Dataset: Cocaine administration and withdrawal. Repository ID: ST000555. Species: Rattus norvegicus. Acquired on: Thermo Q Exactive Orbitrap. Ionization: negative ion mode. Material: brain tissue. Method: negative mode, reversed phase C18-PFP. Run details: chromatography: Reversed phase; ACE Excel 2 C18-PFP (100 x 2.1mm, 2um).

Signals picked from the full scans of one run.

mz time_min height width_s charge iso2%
380.0 0.54 7.7e3 2 - -
356.0 0.54 6.4e3 2 - -
340.1 0.54 1.2e4 3 - -
339.1 0.54 6.7e3 3 - -
298.0 0.55 2.4e4 2 - -
304.0 0.55 2.2e4 2 - -
241.1 0.55 9.7e3 2 - -
430.1 0.55 5.7e3 3 - -
205.0 0.56 2.5e4 2 1 -
127.1 0.56 1.2e4 2 - -
167.0 0.56 6.2e3 3 1 -
322.0 0.56 6.1e3 2 1 -
312.9 0.57 1.4e4 1 1 -
366.1 0.57 9.3e3 2 - -
579.0 0.58 1.5e4 3 1 -
236.1 0.58 7.1e3 2 - -
602.9 0.58 6.3e3 2 - -
528.7 0.59 3.6e4 2 1 10
133.0 0.59 3.1e4 3 - -
282.1 0.59 2.2e4 8 - -
552.5 0.59 1.7e4 2 - -
103.0 0.59 1.7e4 3 - -
231.1 0.59 1.0e4 3 - -
562.1 0.59 9.6e3 1 - -
514.7 0.59 8.0e3 2 - -
163.1 0.59 7.4e3 4 - -
169.1 0.59 6.3e3 4 - -
161.1 0.60 3.1e4 2 - -
560.1 0.60 2.9e4 2 - -
99.0 0.60 2.8e4 3 - -
488.7 0.60 2.5e4 2 - -
386.9 0.60 2.4e4 3 - -
153.0 0.60 2.3e4 2 - -
197.0 0.60 2.2e4 2 1 -
569.8 0.60 2.0e4 2 1 -
538.4 0.60 1.9e4 2 - -
593.6 0.60 1.9e4 4 1 -
372.1 0.60 1.8e4 2 - -
130.1 0.60 1.6e4 2 - -
327.1 0.60 1.1e4 2 - -
